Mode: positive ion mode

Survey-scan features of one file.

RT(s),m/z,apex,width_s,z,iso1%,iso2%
736,810.899,1.5e4,31,-,-,-
738,132.101,1.5e4,10,-,-,-
738,609.262,1.4e4,117,-,-,-
740,376.029,2.0e4,383,-,-,-
751,249.206,1.8e4,10,-,-,-
751,610.210,1.5e4,46,-,-,-
751,224.185,1.3e4,19,-,-,-
751,394.330,1.1e4,10,-,-,-
751,811.381,6.4e3,51,-,-,-
754,391.284,1.5e4,41,-,-,-
754,198.185,1.2e4,14,-,-,-
756,541.281,1.2e4,19,-,-,-
756,394.337,7.0e3,22,-,-,-
759,298.149,1.8e4,8,-,-,-
759,810.447,4.5e3,20,-,-,-
761,381.035,9.5e3,39,-,-,-
761,818.912,5.6e3,18,-,-,-
763,538.126,2.0e4,28,-,-,-
763,351.041,6.1e3,17,-,-,-
765,607.264,5.7e3,24,-,-,-
768,209.128,1.2e4,12,-,-,-
772,469.353,2.1e4,33,-,-,-
773,249.206,1.6e4,19,-,-,-
773,1139.648,1.2e4,23,1,70,-
773,378.040,7.1e3,5,-,-,-
775,168.102,9.2e3,24,-,-,-
777,391.284,1.5e4,56,-,-,-
777,430.191,9.1e3,17,-,-,-
779,143.118,9.4e3,31,-,-,-
782,236.184,1.7e4,11,-,-,-
782,394.170,1.0e4,15,-,-,-
783,249.206,1.3e4,18,-,-,-
783,209.128,1.1e4,31,-,-,-
783,173.128,9.6e3,18,-,-,-
787,195.087,7.5e3,76,-,-,-
787,143.118,6.9e3,17,-,-,-
789,540.612,4.1e4,122,-,-,-
789,236.184,2.0e4,24,-,-,-
789,470.356,9.1e3,61,-,-,-
789,610.210,8.6e3,16,-,-,-
790,266.232,3.8e4,27,-,-,-
790,612.207,1.5e4,19,-,-,-
790,810.951,2.8e3,10,-,-,-
792,304.640,6.4e3,16,-,-,-
792,189.017,4.2e3,39,-,-,-
795,430.191,3.1e4,8,-,-,-
797,198.185,1.3e4,14,-,-,-
797,142.097,7.5e3,31,-,-,-
799,811.381,6.0e3,79,-,-,-
801,249.206,1.6e4,9,-,-,-
801,551.351,9.3e3,24,-,-,-
801,539.621,7.3e3,17,-,-,-
802,810.898,8.0e3,25,-,-,-
802,1140.652,7.2e3,22,-,-,-
802,267.236,5.4e3,51,-,-,-
802,188.019,4.9e3,19,-,-,-
806,607.264,6.9e3,25,-,-,-
806,266.228,5.3e3,20,-,-,-
806,304.636,3.9e3,11,-,-,-
810,818.913,6.0e3,17,-,-,-
812,266.232,4.3e4,35,-,-,-
812,609.264,1.2e4,33,-,-,-
812,359.746,7.3e3,15,-,-,-
814,379.038,2.7e4,17,-,-,-
814,247.129,1.4e4,8,-,-,-
814,350.101,1.1e4,7,-,-,-
816,270.154,1.8e4,18,-,-,-
818,188.019,7.4e3,25,-,-,-
820,394.327,9.5e3,14,-,-,-
823,236.184,2.3e4,21,-,-,-
823,553.594,7.9e3,16,-,-,-
823,1120.727,7.7e3,61,-,-,-
823,610.264,4.7e3,31,-,-,-
824,810.398,1.7e4,92,-,-,-
826,247.129,2.1e4,7,-,-,-
826,380.024,6.9e3,62,-,-,-
826,570.324,6.3e3,18,-,-,-
828,270.154,2.8e4,14,-,-,-
828,374.108,2.5e4,9,-,-,-
828,253.128,7.1e3,24,-,-,-
830,377.042,2.4e4,9,1,16,98
830,376.042,1.3e4,15,-,-,-
833,609.262,1.4e4,56,-,-,-
833,239.139,1.4e4,10,-,-,-
833,609.299,6.6e3,53,-,-,-
836,810.447,5.5e3,42,2,62,-
838,377.041,3.5e4,35,-,-,-
838,818.411,7.7e3,22,-,-,-
839,142.097,9.6e3,41,-,-,-
839,812.417,6.8e3,27,-,-,-
839,811.437,4.3e3,23,-,-,-
841,540.946,2.6e4,122,-,-,-
841,166.086,9.3e3,13,-,-,-
841,553.260,8.1e3,56,-,-,-
841,403.200,7.2e3,11,-,-,-
843,198.185,1.6e4,52,-,-,-
843,224.185,1.3e4,55,-,-,-
843,195.087,5.6e3,15,-,-,-
843,1123.672,4.7e3,24,-,-,-
845,207.112,1.4e4,37,-,-,-
847,198.112,3.5e4,15,1,24,-
847,236.184,2.2e4,23,-,-,-
847,239.138,2.2e4,8,-,-,-
847,423.126,9.7e3,10,-,-,-
847,402.192,6.5e3,17,-,-,-
849,582.275,2.8e4,8,-,-,-
849,385.170,2.0e4,10,-,-,-
849,818.911,5.3e3,12,-,-,-
851,239.139,3.7e4,10,-,-,-
851,143.118,8.3e3,21,-,-,-
851,188.019,5.5e3,17,-,-,-
855,266.232,3.6e4,11,-,-,-
856,166.086,1.9e4,11,-,-,-
856,433.127,1.6e4,41,-,-,-
856,249.206,1.4e4,21,-,-,-
858,488.685,1.6e4,12,-,-,-
858,550.249,1.3e4,5,-,-,-
858,235.182,1.0e4,26,-,-,-
858,382.029,7.8e3,31,-,-,-
858,470.357,7.5e3,16,-,-,-
860,377.041,3.1e4,25,-,-,-
860,379.038,2.4e4,26,-,-,-
860,664.201,1.2e4,25,-,-,-
864,359.154,2.0e4,11,-,-,-
864,236.184,2.0e4,23,-,-,-
864,267.236,6.0e3,38,-,-,-
866,208.115,2.1e4,13,-,-,-
868,460.193,1.3e4,16,-,-,-
868,1495.711,1.2e4,189,-,-,-
870,207.114,4.2e4,11,-,-,-
870,414.284,1.7e4,8,-,-,-
870,376.029,1.7e4,57,-,-,-
870,224.185,1.3e4,22,-,-,-
870,810.934,1.2e4,18,-,-,-
870,304.641,1.1e4,23,-,-,-
870,188.019,8.9e3,19,-,-,-
870,422.158,6.6e3,26,-,-,-
870,378.042,6.4e3,43,-,-,-
871,394.328,9.5e3,33,-,-,-
871,382.029,9.2e3,20,-,-,-
873,394.324,1.1e4,31,-,-,-
876,610.210,1.1e4,15,-,-,-
876,553.261,8.6e3,50,-,-,-
879,651.251,2.6e4,7,-,-,-
879,651.451,2.0e4,5,-,-,-
879,142.097,1.2e4,26,-,-,-
881,384.115,1.8e4,15,-,-,-
881,1103.702,6.1e3,17,-,-,-
886,381.035,1.3e4,85,-,-,-
889,266.232,4.0e4,21,-,-,-
893,224.185,1.4e4,17,-,-,-
895,249.206,1.4e4,29,-,-,-
897,236.184,2.2e4,13,-,-,-
897,376.043,1.2e4,19,-,-,-
897,810.447,5.6e3,47,-,-,-
897,811.436,4.9e3,35,-,-,-
899,516.230,1.1e4,21,-,-,-
899,470.356,9.3e3,36,-,-,-
899,394.339,8.3e3,12,-,-,-
901,220.118,2.1e4,12,-,-,-
901,142.097,1.4e4,14,-,-,-
901,1120.728,7.8e3,36,-,-,-
901,269.814,7.0e3,14,-,-,-
901,377.032,2.6e3,12,-,-,-
903,746.234,2.6e4,18,-,-,-
903,220.118,1.7e4,14,-,-,-
903,729.207,9.9e3,15,-,-,-
903,711.197,9.1e3,9,-,-,-
904,266.232,4.5e4,27,-,-,-
904,536.197,1.7e4,6,-,-,-
904,612.227,1.0e4,31,-,-,-
904,235.183,9.1e3,9,-,-,-
906,609.264,1.4e4,74,-,-,-
906,380.036,4.2e3,14,-,-,-
908,379.038,2.6e4,40,-,-,-
908,142.097,1.6e4,37,-,-,-
908,810.879,1.4e4,329,-,-,-
910,377.041,3.7e4,45,-,-,-
910,810.899,1.2e4,64,-,-,-
910,188.019,8.1e3,36,-,-,-
910,607.264,8.1e3,39,-,-,-
913,448.188,1.7e4,14,-,-,-
913,224.185,1.1e4,10,-,-,-
913,609.299,7.0e3,145,-,-,-
915,294.264,1.1e4,178,-,-,-
917,553.260,9.0e3,22,-,-,-
917,414.196,8.3e3,19,-,-,-
917,430.192,7.2e3,11,-,-,-
917,323.109,7.0e3,11,-,-,-
918,236.184,2.6e4,26,-,-,-
918,609.263,1.2e4,23,-,-,-
918,304.637,3.2e3,9,-,-,-
920,224.185,1.5e4,18,-,-,-
920,198.185,1.5e4,50,-,-,-
920,391.284,1.4e4,78,-,-,-
920,541.281,1.3e4,15,-,-,-
920,1140.654,6.3e3,64,-,-,-
924,811.918,2.4e4,154,-,-,-
924,249.206,1.4e4,12,-,-,-
924,198.186,8.6e3,11,-,-,-
924,158.081,5.8e3,8,-,-,-
927,266.232,4.3e4,32,1,14,-
927,377.041,3.6e4,27,-,-,-
928,280.248,3.9e3,28,-,-,-
930,609.264,1.2e4,21,-,-,-
930,143.118,8.5e3,80,-,-,-
932,158.081,1.1e4,11,-,-,-
933,540.946,2.9e4,74,-,-,-
933,229.154,1.1e4,17,-,-,-
933,539.612,7.4e3,25,1,55,-
933,188.019,7.0e3,27,-,-,-
933,810.947,5.5e3,13,-,-,-
935,236.184,2.1e4,10,-,-,-
935,469.353,1.5e4,11,-,-,-
935,698.250,1.0e4,8,-,-,-
937,249.206,1.5e4,76,-,-,-
940,379.038,2.4e4,18,-,-,-
940,376.042,1.5e4,27,-,-,-
940,551.351,9.1e3,64,-,-,-
940,1101.636,3.6e3,13,-,-,-
940,304.636,3.2e3,11,-,-,-
943,381.035,1.0e4,61,-,-,-
945,294.264,1.3e4,52,-,-,-
945,142.097,1.2e4,21,-,-,-
947,235.177,1.3e4,281,-,-,-
947,394.334,9.3e3,25,-,-,-
947,269.813,8.0e3,16,-,-,-
947,610.261,4.8e3,16,-,-,-
949,377.041,3.6e4,14,-,-,-
949,236.184,2.3e4,17,-,-,-
949,359.749,7.3e3,10,-,-,-
953,609.262,1.2e4,36,-,-,-
953,818.412,7.2e3,42,-,-,-
957,256.175,2.6e4,7,-,-,-
957,284.207,1.1e4,9,-,-,-
957,189.018,5.4e3,71,-,-,-
959,541.281,1.4e4,29,-,-,-
961,392.148,1.5e4,14,-,-,-
961,224.185,1.4e4,51,-,-,-
961,198.185,1.1e4,24,-,-,-
962,359.751,8.0e3,49,-,-,-
964,951.260,1.2e4,8,-,-,-
967,377.041,3.0e4,14,-,-,-
967,474.218,2.4e4,10,-,-,-
967,539.620,8.0e3,27,-,-,-
967,195.087,7.0e3,46,-,-,-
969,342.175,2.7e4,10,-,-,-
969,607.265,7.3e3,26,-,-,-
971,786.163,3.1e4,14,-,-,-
971,142.097,1.8e4,27,-,-,-
971,325.149,1.5e4,12,-,-,-
971,810.830,4.7e3,22,-,-,-
973,342.176,3.1e4,10,-,-,-
973,393.585,1.2e4,12,-,-,-
973,207.159,7.6e3,31,-,-,-
974,594.240,1.8e4,9,-,-,-
974,198.185,1.2e4,9,-,-,-
974,1120.727,7.8e3,74,-,-,-
976,236.184,2.7e4,33,-,-,-
976,465.201,1.7e4,10,-,-,-
976,188.019,7.1e3,32,-,-,-
978,266.232,4.5e4,48,-,-,-
978,376.042,1.2e4,13,-,-,-
981,377.041,3.8e4,17,-,-,-
981,540.946,2.8e4,65,-,-,-
981,336.816,2.3e4,12,-,-,-
981,609.262,1.1e4,10,-,-,-
981,239.212,5.4e3,22,-,-,-
981,810.949,4.4e3,26,-,-,-
982,1118.721,2.8e4,206,-,-,-
982,518.737,1.4e4,10,-,-,-
982,413.141,1.3e4,10,-,-,-
982,539.629,9.9e3,10,-,-,-
982,470.356,9.6e3,52,-,-,-
982,269.813,8.9e3,20,-,-,-
982,143.118,8.9e3,51,-,-,-
982,811.381,8.5e3,25,-,-,-
982,304.641,7.8e3,45,-,-,-
984,224.186,1.3e4,15,-,-,-
986,810.432,9.3e3,51,-,-,-
988,236.184,2.0e4,6,-,-,-
988,386.202,1.9e4,9,-,-,-
988,188.019,7.4e3,40,-,-,-
990,553.595,4.6e3,14,-,-,-
992,377.041,3.2e4,8,-,-,-
992,753.063,5.4e3,33,-,-,-
994,385.185,2.6e4,9,-,-,-
998,255.090,2.0e4,9,-,-,-
998,810.900,1.3e4,24,-,-,-
998,509.173,1.3e4,14,-,-,-
998,551.350,7.0e3,28,-,-,-
998,405.208,4.4e3,20,-,-,-
1000,379.038,2.7e4,23,-,-,-
1000,236.185,2.1e4,14,-,-,-
1000,609.263,1.2e4,23,-,-,-
1000,378.043,6.1e3,11,-,-,-
1002,356.154,1.2e4,10,-,-,-
1002,339.128,6.8e3,16,-,-,-
1004,469.353,1.7e4,132,-,-,-
1004,732.270,1.2e4,10,-,-,-
1004,380.023,7.1e3,26,-,-,-
1006,1119.724,2.1e4,101,-,-,-
1006,1102.697,1.4e4,110,-,-,-
1009,387.176,2.1e4,12,-,-,-
1009,376.042,1.7e4,16,-,-,-
1009,378.026,1.4e4,257,-,-,-
1009,224.185,1.4e4,10,-,-,-
1009,1140.653,6.2e3,21,-,-,-
1010,352.139,2.2e4,12,-,-,-
1010,246.122,2.1e4,10,-,-,-
1010,553.261,6.2e3,14,-,-,-
1012,406.134,1.9e4,9,-,-,-
1012,521.201,1.4e4,15,-,-,-
1012,394.343,8.3e3,17,-,-,-
1012,143.118,8.1e3,11,-,-,-
1014,574.239,1.9e4,7,-,-,-
1014,710.192,1.7e4,15,-,-,-
1014,235.182,1.3e4,19,-,-,-
1014,718.291,1.1e4,19,-,-,-
1017,377.041,4.0e4,31,1,16,-
1017,605.281,3.9e4,10,-,-,-
1017,205.094,3.5e4,10,-,-,-
1017,142.097,1.6e4,34,-,-,-
1017,381.035,1.3e4,10,-,-,-
1019,224.185,1.4e4,12,-,-,-
1024,300.201,1.6e4,10,-,-,-
1024,389.107,1.5e4,19,-,-,-
1026,791.893,3.8e4,9,-,-,-
1026,406.134,3.4e4,13,-,-,-
1026,142.097,2.2e4,22,-,-,-
1026,269.812,7.8e3,14,-,-,-
1027,224.185,1.5e4,20,-,-,-
1027,1098.473,1.4e4,8,-,-,-
1031,774.241,2.0e4,12,-,-,-
1033,386.202,2.1e4,9,-,-,-
1033,1139.649,8.1e3,22,-,-,-
1036,377.041,3.5e4,12,-,-,-
1036,249.206,1.6e4,26,-,-,-
1036,294.264,1.2e4,66,-,-,-
1036,394.330,1.1e4,14,-,-,-
1036,810.433,9.2e3,16,-,-,-
1038,266.232,4.2e4,43,-,-,-
1038,236.184,2.6e4,60,-,-,-
1038,391.284,1.1e4,96,-,-,-
1038,473.202,1.0e4,10,-,-,-
1038,609.299,6.0e3,28,-,-,-
1040,612.207,1.2e4,33,-,-,-
1040,539.618,1.2e4,28,-,-,-
1042,541.281,1.3e4,53,-,-,-
1042,269.809,9.1e3,12,-,-,-
1044,657.165,4.5e4,9,-,-,-
1044,642.221,2.1e4,7,-,-,-
1044,376.042,1.6e4,7,-,-,-
1044,1152.345,1.0e4,6,-,-,-
1045,142.097,1.9e4,26,-,-,-
1045,143.118,7.6e3,36,-,-,-
1045,1120.728,7.4e3,16,-,-,-
1047,377.041,3.3e4,14,-,-,-
1050,266.232,3.3e4,6,1,20,-
1050,304.641,8.2e3,28,-,-,-
1052,609.264,1.4e4,58,-,-,-
1052,318.118,1.3e4,10,-,-,-
1052,235.182,1.1e4,14,-,-,-
1054,288.134,3.8e4,10,-,-,-
1054,833.234,3.2e4,9,-,-,-
1054,645.249,2.6e4,7,-,-,-
1055,359.751,9.6e3,44,-,-,-
1057,457.111,4.2e4,12,-,-,-
1057,380.024,3.7e3,14,-,-,-
1061,1095.472,1.5e4,12,-,-,-
1061,405.209,4.3e3,10,-,-,-
1064,142.097,2.0e4,18,-,-,-
1064,224.185,1.6e4,26,-,-,-
1067,434.202,1.2e4,7,-,-,-
1067,239.212,5.7e3,14,-,-,-
1069,440.148,1.4e4,9,-,-,-
1069,143.118,7.7e3,14,-,-,-
1071,818.271,2.4e4,14,-,-,-
1071,551.351,7.8e3,29,-,-,-
1071,382.029,6.4e3,11,-,-,-
1073,236.184,2.5e4,32,-,-,-
1075,1117.287,4.3e4,8,-,-,-
1075,951.261,3.2e4,8,-,-,-
1078,609.299,7.0e3,15,-,-,-
1079,377.041,4.2e4,55,-,-,-
1079,611.287,1.9e4,340,-,-,-
1079,142.097,1.8e4,28,-,-,-
1079,810.899,1.5e4,30,-,-,-
1082,406.164,4.3e4,6,-,-,-
1082,266.232,4.2e4,43,-,-,-
1082,391.284,1.4e4,57,-,-,-
1082,331.489,1.2e4,14,-,-,-
1085,607.202,3.4e4,21,-,-,-
1085,540.946,3.2e4,76,-,-,-
1085,379.038,3.2e4,95,-,-,-
1085,215.850,1.4e4,23,-,-,-
1087,236.184,2.5e4,10,-,-,-
1087,1495.700,2.5e4,24,-,-,-
1087,539.616,2.2e4,17,-,-,-
1087,810.934,1.1e4,42,-,-,-
